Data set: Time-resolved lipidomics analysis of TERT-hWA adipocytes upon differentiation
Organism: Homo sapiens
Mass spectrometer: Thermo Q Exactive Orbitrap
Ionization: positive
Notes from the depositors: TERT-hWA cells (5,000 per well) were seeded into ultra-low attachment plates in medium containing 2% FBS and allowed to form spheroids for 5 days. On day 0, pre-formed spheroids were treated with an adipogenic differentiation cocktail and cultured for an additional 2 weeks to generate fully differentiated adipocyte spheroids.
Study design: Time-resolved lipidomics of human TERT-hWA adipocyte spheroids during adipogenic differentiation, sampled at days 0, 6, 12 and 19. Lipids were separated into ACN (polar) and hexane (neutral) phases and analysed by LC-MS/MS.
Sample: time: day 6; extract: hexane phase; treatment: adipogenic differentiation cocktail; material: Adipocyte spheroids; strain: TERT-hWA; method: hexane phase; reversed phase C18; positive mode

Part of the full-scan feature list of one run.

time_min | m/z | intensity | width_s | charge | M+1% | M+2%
0.86 | 252.181 | 2.3e5 | 14 | - | - | -
0.86 | 296.207 | 2.3e5 | 14 | - | - | -
0.86 | 399.251 | 2.3e5 | 14 | - | - | -
0.86 | 280.212 | 2.2e5 | 13 | - | - | -
0.86 | 356.192 | 2.0e5 | 11 | - | - | -
0.86 | 269.137 | 1.9e5 | 8 | - | - | -
0.86 | 288.217 | 1.8e5 | 19 | - | - | -
0.86 | 310.186 | 1.8e5 | 11 | - | - | -
0.86 | 348.142 | 1.6e5 | 16 | - | - | -
0.86 | 324.274 | 1.4e5 | 14 | - | - | -
0.86 | 257.136 | 1.4e5 | 14 | - | - | -
0.86 | 293.173 | 1.4e5 | 16 | - | - | -
0.86 | 340.250 | 1.3e5 | 8 | - | - | -
0.86 | 318.228 | 1.3e5 | 22 | - | - | -
0.86 | 260.150 | 1.2e5 | 16 | - | - | -
0.86 | 279.181 | 1.2e5 | 14 | - | - | -
0.86 | 300.278 | 1.1e5 | 11 | - | - | -
0.86 | 295.212 | 1.0e5 | 14 | - | - | -
0.86 | 282.228 | 1.0e5 | 16 | - | - | -
0.86 | 304.212 | 9.6e4 | 32 | - | - | -
0.86 | 265.141 | 9.6e4 | 11 | - | - | -
0.86 | 280.176 | 9.0e4 | 14 | - | - | -
0.86 | 504.338 | 8.6e4 | 11 | - | - | -
0.86 | 259.152 | 8.4e4 | 16 | - | - | -
0.86 | 276.217 | 7.3e4 | 14 | - | - | -
0.86 | 288.181 | 7.0e4 | 22 | - | - | -
0.86 | 294.192 | 6.9e4 | 16 | - | - | -
0.86 | 316.176 | 6.5e4 | 24 | - | - | -
0.86 | 274.165 | 6.3e4 | 32 | - | - | -
0.86 | 276.181 | 5.7e4 | 30 | - | - | -
0.86 | 258.207 | 5.5e4 | 32 | - | - | -
0.86 | 286.165 | 4.7e4 | 27 | - | - | -
0.91 | 300.142 | 2.3e5 | 13 | - | - | -
0.91 | 278.160 | 2.3e5 | 11 | - | - | -
0.91 | 302.160 | 2.0e5 | 8 | - | - | -
0.91 | 294.155 | 1.8e5 | 16 | - | - | -
0.91 | 310.223 | 1.8e5 | 16 | - | - | -
0.91 | 293.197 | 1.8e5 | 16 | - | - | -
0.91 | 327.178 | 1.2e5 | 11 | - | - | -
0.91 | 272.222 | 1.1e5 | 22 | - | - | -
0.91 | 290.197 | 8.4e4 | 22 | - | - | -
0.91 | 337.199 | 8.3e4 | 11 | - | - | -
0.91 | 338.254 | 7.8e4 | 22 | - | - | -
0.91 | 308.207 | 7.1e4 | 22 | - | - | -
0.91 | 326.254 | 6.3e4 | 22 | - | - | -
0.91 | 324.203 | 5.2e4 | 14 | - | - | -
0.95 | 294.228 | 8.1e4 | 22 | - | - | -
0.95 | 320.207 | 7.3e4 | 16 | - | - | -
0.95 | 292.176 | 6.3e4 | 14 | - | - | -
0.95 | 337.235 | 6.1e4 | 13 | - | - | -
0.95 | 362.217 | 3.5e4 | 30 | - | - | -
1.00 | 300.254 | 2.0e5 | 11 | - | - | -
1.00 | 322.259 | 2.0e5 | 11 | - | - | -
1.00 | 376.060 | 1.7e5 | 8 | - | - | -
1.00 | 384.311 | 1.7e5 | 8 | - | - | -
1.00 | 272.186 | 1.4e5 | 22 | - | - | -
1.00 | 304.176 | 1.4e5 | 11 | - | - | -
1.00 | 299.183 | 1.2e5 | 8 | - | - | -
1.00 | 302.197 | 1.2e5 | 30 | - | - | -
1.00 | 256.191 | 1.1e5 | 14 | - | - | -
1.00 | 330.228 | 1.1e5 | 22 | - | - | -
1.00 | 302.233 | 1.0e5 | 14 | - | - | -
1.00 | 332.244 | 1.0e5 | 29 | - | - | -
1.00 | 286.202 | 1.0e5 | 32 | - | - | -
1.00 | 340.213 | 1.0e5 | 24 | - | - | -
1.00 | 272.259 | 1.0e5 | 14 | - | - | -
1.00 | 316.249 | 1.0e5 | 40 | - | - | -
1.00 | 346.259 | 9.7e4 | 13 | - | - | -
1.00 | 284.222 | 9.3e4 | 24 | - | - | -
1.00 | 330.264 | 9.2e4 | 14 | - | - | -
1.00 | 298.238 | 8.7e4 | 11 | - | - | -
1.00 | 358.296 | 8.5e4 | 8 | - | - | -
1.00 | 344.244 | 7.9e4 | 16 | - | - | -
1.00 | 344.280 | 7.8e4 | 8 | - | - | -
1.00 | 270.207 | 7.4e4 | 16 | - | - | -
1.00 | 372.275 | 7.3e4 | 11 | - | - | -
1.00 | 376.234 | 6.8e4 | 11 | - | - | -
1.00 | 350.218 | 6.3e4 | 8 | - | - | -
1.00 | 342.264 | 5.7e4 | 14 | - | - | -
1.00 | 342.192 | 5.1e4 | 19 | - | - | -
1.00 | 277.177 | 4.5e4 | 11 | - | - | -
1.00 | 326.233 | 4.3e4 | 54 | - | - | -
1.04 | 284.332 | 1.6e5 | 16 | - | - | -
1.04 | 290.285 | 1.2e5 | 11 | - | - | -
1.04 | 311.185 | 9.2e4 | 21 | - | - | -
1.04 | 346.223 | 8.6e4 | 16 | - | - | -
1.04 | 297.169 | 7.0e4 | 21 | - | - | -
1.04 | 253.144 | 6.3e4 | 21 | - | - | -
1.04 | 288.254 | 6.3e4 | 21 | - | - | -
1.04 | 250.210 | 5.4e4 | 11 | - | - | -
1.04 | 356.389 | 5.2e4 | 13 | - | - | -
1.04 | 360.238 | 4.5e4 | 32 | - | - | -
1.04 | 306.766 | 4.3e4 | 24 | - | - | -
1.04 | 332.332 | 3.2e4 | 43 | - | - | -
1.04 | 514.671 | 2.7e4 | 40 | - | - | -
1.09 | 301.165 | 1.4e5 | 11 | - | - | -
1.09 | 308.763 | 6.8e4 | 27 | - | - | -
1.09 | 250.804 | 5.0e4 | 21 | - | - | -
1.09 | 259.206 | 4.7e4 | 66 | - | - | -
1.09 | 266.139 | 4.3e4 | 19 | - | - | -
1.09 | 310.760 | 4.0e4 | 24 | - | - | -
1.09 | 284.850 | 3.7e4 | 88 | - | - | -
1.09 | 380.697 | 3.7e4 | 27 | - | - | -
1.09 | 291.831 | 3.7e4 | 32 | - | - | -
1.09 | 368.822 | 3.4e4 | 50 | - | - | -
1.09 | 466.667 | 3.4e4 | 37 | - | - | -
1.09 | 368.719 | 2.8e4 | 29 | - | - | -
1.09 | 386.688 | 2.4e4 | 27 | - | - | -
1.09 | 286.949 | 2.3e4 | 109 | - | - | -
1.13 | 324.735 | 8.9e4 | 29 | - | - | -
1.13 | 382.694 | 7.6e4 | 27 | - | - | -
1.13 | 338.797 | 6.9e4 | 115 | - | - | -
1.13 | 384.691 | 5.8e4 | 29 | - | - | -
1.13 | 326.732 | 5.7e4 | 24 | - | - | -
1.13 | 322.738 | 5.5e4 | 32 | - | - | -
1.13 | 456.712 | 5.2e4 | 43 | - | - | -
1.13 | 398.753 | 5.1e4 | 43 | - | - | -
1.13 | 266.777 | 4.9e4 | 29 | - | - | -
1.13 | 440.653 | 4.3e4 | 24 | - | - | -
1.13 | 442.650 | 4.0e4 | 27 | - | - | -
1.13 | 366.722 | 4.0e4 | 24 | - | - | -
1.13 | 424.680 | 3.8e4 | 21 | - | - | -
1.13 | 426.678 | 3.7e4 | 24 | - | - | -
1.13 | 264.780 | 3.7e4 | 35 | - | - | -
1.13 | 458.709 | 3.2e4 | 58 | - | - | -
1.13 | 402.765 | 2.9e4 | 53 | - | - | -
1.13 | 426.781 | 2.9e4 | 43 | - | - | -
1.13 | 454.715 | 2.8e4 | 45 | - | - | -
1.13 | 252.801 | 2.7e4 | 19 | - | - | -
1.13 | 484.637 | 2.5e4 | 24 | - | - | -
1.13 | 400.750 | 2.5e4 | 74 | - | - | -
1.13 | 516.668 | 2.3e4 | 37 | - | - | -
1.13 | 305.806 | 2.3e4 | 27 | - | - | -
1.13 | 498.612 | 2.2e4 | 21 | - | - | -
1.18 | 376.270 | 1.2e5 | 24 | - | - | -
1.18 | 274.202 | 1.0e5 | 40 | - | - | -
1.18 | 282.835 | 7.3e4 | 227 | - | - | -
1.18 | 312.783 | 4.2e4 | 43 | - | - | -
1.18 | 396.756 | 3.8e4 | 61 | - | - | -
1.18 | 408.708 | 3.6e4 | 48 | - | - | -
1.18 | 331.212 | 3.0e4 | 11 | - | - | -
1.18 | 289.834 | 2.9e4 | 32 | - | - | -
1.18 | 307.803 | 2.6e4 | 24 | - | - | -
1.18 | 524.626 | 2.3e4 | 32 | - | - | -
1.18 | 468.664 | 2.3e4 | 32 | - | - | -
1.18 | 542.596 | 2.3e4 | 16 | - | - | -
1.18 | 558.568 | 2.2e4 | 19 | - | - | -
1.18 | 268.774 | 2.1e4 | 24 | - | - | -
1.18 | 364.725 | 2.0e4 | 19 | - | - | -
1.18 | 342.808 | 1.8e4 | 19 | - | - | -
1.22 | 342.228 | 2.2e5 | 11 | - | - | -
1.22 | 328.134 | 1.8e5 | 11 | - | - | -
1.22 | 351.249 | 1.6e5 | 8 | - | - | -
1.22 | 370.259 | 1.5e5 | 16 | 1 | 22 | -
1.22 | 314.233 | 1.3e5 | 29 | - | - | -
1.22 | 269.175 | 1.1e5 | 13 | - | - | -
1.22 | 280.838 | 1.1e5 | 283 | - | - | -
1.22 | 400.270 | 9.4e4 | 19 | 1 | 19 | -
1.22 | 279.196 | 6.8e4 | 21 | - | - | -
1.22 | 258.818 | 3.9e4 | 40 | - | - | -
1.22 | 267.918 | 3.0e4 | 117 | - | - | -
1.22 | 300.993 | 1.6e4 | 11 | - | - | -
1.26 | 325.201 | 8.2e4 | 32 | - | - | -
1.26 | 256.821 | 7.4e4 | 45 | - | - | -
1.26 | 340.794 | 6.9e4 | 107 | - | - | -
1.26 | 315.136 | 6.3e4 | 24 | - | - | -
1.26 | 307.248 | 5.5e4 | 19 | - | - | -
1.26 | 254.824 | 5.5e4 | 53 | - | - | -
1.26 | 290.794 | 4.8e4 | 80 | - | - | -
1.26 | 374.291 | 2.3e4 | 40 | - | - | -
1.26 | 374.736 | 2.3e4 | 45 | - | - | -
1.26 | 364.234 | 2.2e4 | 37 | - | - | -
1.26 | 257.100 | 1.8e4 | 16 | - | - | -
1.26 | 332.780 | 1.7e4 | 16 | - | - | -
1.31 | 300.217 | 2.4e5 | 11 | 1 | 17 | -
1.31 | 328.249 | 1.5e5 | 13 | - | - | -
1.31 | 283.191 | 1.3e5 | 11 | - | - | -
1.31 | 306.264 | 1.1e5 | 11 | - | - | -
1.31 | 402.286 | 6.3e4 | 13 | - | - | -
1.31 | 251.128 | 6.0e4 | 21 | - | - | -
1.31 | 296.186 | 3.7e4 | 21 | - | - | -
1.31 | 372.739 | 3.1e4 | 53 | - | - | -
1.31 | 406.711 | 3.1e4 | 53 | - | - | -
1.31 | 404.265 | 2.3e4 | 24 | - | - | -
1.31 | 432.695 | 2.1e4 | 32 | - | - | -
1.31 | 275.859 | 2.1e4 | 58 | - | - | -
1.31 | 358.260 | 2.0e4 | 24 | - | - | -
1.35 | 368.280 | 2.1e5 | 11 | 1 | 20 | -
1.35 | 372.136 | 1.8e5 | 562 | 1 | 27 | -
1.35 | 253.180 | 1.3e5 | 16 | - | - | -
1.35 | 316.212 | 1.3e5 | 13 | - | - | -
1.35 | 299.176 | 6.8e4 | 16 | - | - | -
1.35 | 265.181 | 5.1e4 | 19 | - | - | -
1.35 | 368.244 | 4.5e4 | 11 | - | - | -
1.35 | 393.286 | 3.0e4 | 173 | - | - | -
1.35 | 400.234 | 2.7e4 | 16 | - | - | -
1.35 | 790.590 | 2.7e4 | 16 | - | - | -
1.35 | 422.770 | 2.7e4 | 147 | - | - | -
1.35 | 526.623 | 1.8e4 | 21 | - | - | -
1.35 | 346.296 | 1.7e4 | 40 | - | - | -
